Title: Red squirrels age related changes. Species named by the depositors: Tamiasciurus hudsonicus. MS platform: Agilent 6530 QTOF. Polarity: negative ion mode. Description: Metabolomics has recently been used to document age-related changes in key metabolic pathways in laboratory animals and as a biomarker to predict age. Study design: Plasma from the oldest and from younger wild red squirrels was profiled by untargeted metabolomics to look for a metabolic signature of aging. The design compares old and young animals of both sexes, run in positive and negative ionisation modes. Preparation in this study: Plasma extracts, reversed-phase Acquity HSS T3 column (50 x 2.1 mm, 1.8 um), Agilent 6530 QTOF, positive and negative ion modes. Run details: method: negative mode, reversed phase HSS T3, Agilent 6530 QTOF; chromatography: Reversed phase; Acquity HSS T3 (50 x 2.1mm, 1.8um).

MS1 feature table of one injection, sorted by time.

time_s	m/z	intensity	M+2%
724	361.222	2.4e3	-
724	974.458	1.7e3	-
724	964.467	1.4e3	-
725	973.456	3.0e3	-
725	347.151	4.2e3	8
726	242.947	1.4e3	-
729	331.130	5.7e3	-
730	707.764	5.4e3	-
730	718.753	1.6e3	-
731	421.061	4.5e3	-
731	256.955	1.4e3	-
732	628.729	4.6e3	-
732	639.722	1.5e3	-
735	157.087	6.8e3	-
735	256.117	1.7e3	-
735	215.869	1.5e3	-
736	337.024	1.9e3	-
736	387.184	1.7e3	-
736	437.122	2.6e3	-
736	267.022	1.7e3	-
737	265.025	5.0e3	-
737	343.041	2.2e3	-
737	367.907	1.8e3	-
737	332.939	1.5e3	-
737	967.534	2.2e3	-
737	369.906	1.6e3	-
738	255.114	8.1e3	-
738	697.265	2.7e3	-
738	399.117	1.5e3	-
739	199.097	1.8e3	-
740	299.104	2.6e3	-
740	246.075	2.3e3	-
741	982.989	2.7e3	-
742	233.031	1.5e3	-
743	248.961	1.9e3	-
743	495.224	3.0e3	-
744	583.256	5.2e3	11
746	171.103	1.9e3	-
748	242.945	1.6e3	-
749	207.931	1.5e3	-
750	360.102	2.6e3	-
750	323.114	1.5e3	-
751	352.086	3.3e3	-
756	219.845	1.5e3	-
758	891.495	8.3e3	-
760	239.092	2.3e3	-
760	970.528	1.6e3	-
761	825.408	1.4e3	-
762	242.945	1.6e3	-
763	130.951	1.5e3	-
763	245.081	1.7e3	-
764	134.866	1.7e3	-
767	361.223	1.5e3	-
769	307.117	3.0e3	-
769	221.843	1.6e3	-
769	256.955	1.6e3	-
770	130.949	1.5e3	-
770	265.851	2.0e3	-
771	984.432	1.7e3	22
772	178.977	2.9e3	-
772	219.847	1.8e3	-
772	984.426	1.8e3	21
773	884.415	3.0e3	-
773	246.075	1.9e3	-
778	451.141	3.5e3	-
779	173.118	2.0e3	-
780	727.842	5.6e3	-
781	407.207	1.8e3	-
781	397.177	1.5e3	56
785	242.945	1.5e3	-
786	702.385	1.7e3	-
788	361.223	3.0e3	-
788	331.154	1.8e3	-
788	134.866	1.6e3	-
790	201.113	4.1e3	-
791	283.118	3.4e3	-
792	508.278	3.1e3	-
792	589.304	2.3e3	-
792	325.067	1.8e3	-
792	319.051	1.6e3	-
792	397.937	1.5e3	-
793	471.202	6.4e3	8
793	493.184	3.3e3	19
793	359.963	2.2e3	-
793	73.030	1.9e3	-
793	515.166	1.6e3	-
793	317.105	1.5e3	-
793	395.939	1.5e3	-
793	271.074	2.1e3	-
793	313.078	2.0e3	-
793	361.962	1.5e3	-
794	289.107	4.9e3	-
794	457.225	2.4e3	-
794	164.836	2.0e3	-
794	357.097	1.8e3	-
795	530.165	1.5e3	-
796	159.102	7.7e3	-
796	200.129	4.7e3	-
798	189.092	1.8e3	-
798	225.063	1.7e3	-
800	213.113	4.1e3	-
802	130.947	1.9e3	-
802	207.931	1.4e3	-
803	437.055	2.3e3	-
804	134.866	1.7e3	-
805	439.165	1.5e3	-
807	385.170	2.9e3	13
807	134.869	1.4e3	-
808	207.933	1.4e3	-
811	223.098	2.2e3	-
811	413.200	1.9e3	-
815	405.192	7.2e3	-
815	313.119	3.0e3	-
815	422.181	1.9e3	-
818	954.990	3.4e3	-
819	213.113	2.1e3	-
820	381.124	3.1e3	-
820	345.147	2.5e3	-
820	462.177	2.1e3	-
821	242.945	1.5e3	-
821	343.212	3.2e3	-
821	309.102	2.1e3	-
824	222.114	3.3e3	-
824	242.948	1.6e3	-
825	164.836	1.6e3	-
827	377.162	1.8e3	-
827	248.902	1.5e3	-
827	193.090	1.4e3	-
828	244.908	4.0e3	-
829	134.869	1.5e3	-
830	246.905	4.3e3	-
832	224.564	2.7e3	-
835	385.168	1.5e3	-
836	385.217	1.4e3	-
838	224.062	9.6e3	-
838	541.266	6.0e3	-
838	242.946	1.5e3	-
839	204.947	1.4e3	-
839	543.281	3.4e3	-
840	134.867	1.4e3	-
841	225.064	2.3e3	-
841	424.199	3.5e3	-
842	343.212	7.9e3	-
843	225.110	3.0e3	-
844	539.249	2.1e3	-
845	365.148	1.6e3	-
846	381.122	4.5e3	39
847	345.147	3.6e3	-
848	183.102	2.3e3	-
848	431.228	1.8e3	-
849	494.192	1.6e3	-
850	225.070	2.6e3	-
850	609.252	2.1e3	-
851	190.928	2.3e3	-
852	265.852	1.6e3	-
852	313.119	4.0e3	-
852	177.128	1.5e3	-
853	225.108	1.8e3	-
853	204.081	1.4e3	-
854	171.081	1.8e3	-
856	207.931	1.5e3	-
856	217.977	1.5e3	-
857	600.285	3.3e3	16
857	411.186	4.0e3	-
858	343.212	4.6e3	-
859	242.948	1.4e3	-
859	213.112	1.4e3	-
861	228.160	1.7e3	-
862	253.107	3.8e3	-
863	640.332	1.5e3	-
863	527.283	1.5e3	-
864	225.108	1.9e3	-
864	164.836	1.5e3	-
866	263.129	4.3e3	-
867	433.208	1.8e3	-
868	387.184	5.7e3	13
868	130.947	2.5e3	-
868	343.995	1.4e3	-
868	541.266	5.0e3	12
869	481.244	1.7e3	-
871	378.102	1.8e3	-
871	238.080	1.7e3	-
872	225.065	2.5e3	-
872	525.268	1.5e3	-
872	479.226	1.5e3	-
875	242.945	1.6e3	-
875	437.161	2.4e3	-
875	347.185	2.3e3	-
876	607.238	1.6e3	-
877	313.119	6.3e3	-
877	349.096	1.6e3	41
878	759.386	3.1e3	-
878	759.882	2.9e3	-
880	437.163	2.3e3	-
882	180.103	5.8e3	-
885	225.067	2.5e3	-
886	525.270	7.9e3	7
887	223.097	5.6e3	-
889	291.123	3.0e3	-
890	481.245	6.0e3	7
892	297.134	1.6e3	-
892	549.206	1.8e3	-
893	207.932	1.5e3	-
894	541.266	4.4e3	-
894	134.865	1.7e3	-
895	227.128	2.1e3	-
895	242.944	1.6e3	-
896	211.134	3.3e3	-
898	427.180	1.6e3	-
900	391.179	1.5e3	-
901	542.269	2.4e3	-
901	242.947	1.4e3	-
902	288.620	2.1e3	-
902	541.265	5.7e3	-
905	215.128	2.9e3	-
906	427.182	1.5e3	-
907	451.199	1.4e3	-
908	467.194	4.3e3	-
908	539.250	3.5e3	-
910	251.096	4.1e3	-
911	984.009	1.4e3	-
911	227.128	2.1e3	-
912	345.171	5.8e3	-
913	246.075	1.5e3	-
914	207.930	1.5e3	-
915	242.946	1.8e3	-
915	289.111	1.7e3	-
916	221.118	6.1e3	-
916	237.111	1.4e3	-
916	291.124	2.8e3	-
916	288.620	2.0e3	-
917	488.193	3.5e3	-
917	193.092	3.1e3	-
918	387.232	1.5e3	-
919	385.170	3.1e3	-
919	314.103	1.6e3	-
919	225.066	2.5e3	-
920	387.185	2.1e3	-
920	371.186	3.0e3	-
921	343.213	5.4e3	-
921	217.865	1.8e3	-
921	249.113	2.4e3	-
921	134.865	1.5e3	-
922	779.459	2.7e3	42
922	309.102	2.1e3	-
923	452.135	1.4e3	-
924	437.148	2.2e3	-
925	205.839	5.2e3	-
925	259.815	1.5e3	-
925	493.106	1.5e3	-
925	425.118	6.6e3	45
925	757.307	4.8e3	-
925	257.819	4.1e3	-
926	503.133	4.0e3	14
926	255.822	4.5e3	-
926	199.133	1.8e3	-
927	207.836	4.7e3	-
927	758.311	1.8e3	-
927	333.207	2.5e3	-
927	164.836	1.6e3	-
927	271.835	1.5e3	-
928	497.117	2.7e3	-
928	219.847	2.2e3	-
928	215.869	2.2e3	-
928	197.808	1.4e3	-
928	951.423	3.3e3	26
928	265.851	1.9e3	-
929	605.240	2.1e3	-
930	269.839	1.7e3	-
930	221.844	1.7e3	-
931	343.212	6.5e3	-
931	413.200	3.0e3	-
931	251.096	1.9e3	-
931	209.834	1.7e3	-
931	329.138	1.5e3	-
932	129.128	1.7e3	-
932	329.143	1.5e3	-
933	291.124	3.5e3	-
933	343.123	1.5e3	-
936	361.131	1.4e3	-
936	313.120	1.6e3	-
936	134.865	1.5e3	-
937	819.421	1.8e3	-
937	173.118	1.5e3	-
939	207.931	1.5e3	-
940	238.078	2.8e3	-
942	227.129	2.5e3	-
943	453.216	2.2e3	-
944	242.946	1.9e3	-
944	369.223	1.8e3	-
945	411.237	1.8e3	-
946	397.169	2.7e3	16
947	313.120	3.5e3	-
948	415.197	9.1e3	6
948	190.928	2.1e3	-
948	291.123	6.7e3	-
950	479.229	1.4e3	-
951	293.139	5.9e3	-
952	319.033	1.4e3	-
952	261.074	4.3e3	-
952	329.062	2.5e3	-
953	307.080	8.7e3	-
953	195.102	3.2e3	-
953	501.174	2.1e3	-
953	238.077	2.5e3	-
955	521.204	3.1e3	-
955	358.013	1.6e3	-
955	354.960	1.7e3	-
955	464.301	1.4e3	-
956	287.046	2.9e3	40
956	347.986	2.7e3	-
956	528.266	2.5e3	-
956	459.181	2.1e3	-
956	543.142	1.5e3	-
956	170.073	8.1e3	-
956	291.123	7.2e3	-
956	337.143	3.8e3	-
956	389.929	3.4e3	97
956	371.178	3.0e3	-
956	365.061	2.7e3	-
956	325.075	1.6e3	-
956	549.157	1.5e3	-
956	356.957	1.4e3	-
957	481.179	3.1e3	-
957	359.044	2.9e3	-
957	449.941	2.0e3	-
957	385.978	1.7e3	-
957	399.956	1.4e3	75
957	451.938	1.4e3	35
957	514.284	1.9e3	-
959	481.189	2.4e3	-
960	309.080	6.3e3	-
960	367.206	3.5e3	-
960	242.948	1.4e3	-
961	293.139	4.9e3	-
961	299.046	2.0e3	-
961	377.063	1.5e3	-
962	331.156	4.1e3	-
963	437.163	3.6e3	-
963	253.105	1.7e3	-
964	481.201	3.1e3	-
965	371.176	4.9e3	-
965	955.971	7.3e3	35
965	248.960	2.5e3	-
965	520.910	2.2e3	-
965	982.991	2.0e3	-
965	233.030	1.7e3	-
965	792.857	1.6e3	-
965	656.884	1.5e3	-
966	68.996	1.7e3	-
969	164.927	2.0e3	-
969	242.945	1.9e3	-
970	323.118	2.2e3	-
971	553.229	1.9e3	-
973	411.187	2.1e3	-
975	505.264	2.4e3	-
976	229.144	1.4e3	-
977	427.215	4.6e3	-
977	165.091	2.5e3	-
978	528.264	3.1e3	-
978	179.068	1.8e3	-
979	982.988	1.7e3	-
979	294.177	1.4e3	-
980	325.202	8.9e3	-
980	383.073	1.6e3	-
981	315.085	7.3e3	-
981	305.056	2.6e3	40
982	368.164	1.4e3	-
984	293.139	9.1e3	-
984	775.678	5.4e3	-
984	291.066	2.7e3	-
984	327.218	1.8e3	-
985	347.244	8.4e3	-
985	367.160	5.6e3	-
985	622.323	2.0e3	16
988	435.138	2.2e3	-
990	369.225	3.0e3	-
990	247.089	1.8e3	-
990	251.128	3.3e3	-
990	397.206	2.0e3	-
991	219.848	1.6e3	-
991	255.122	2.1e3	-
993	443.157	2.5e3	-
994	367.206	2.5e3	-
994	369.215	2.3e3	-
994	146.937	1.4e3	-
994	393.193	3.0e3	-
994	624.338	1.5e3	-
995	253.143	2.8e3	-
995	381.158	1.7e3	-
995	361.178	2.1e3	-
995	353.233	1.8e3	-
995	269.839	1.5e3	-
997	427.202	1.6e3	-
997	464.303	1.7e3	-
998	265.852	1.8e3	-
998	367.157	1.7e3	-
999	293.140	1.0e4	7
999	351.217	1.6e3	-
999	398.937	4.0e3	12
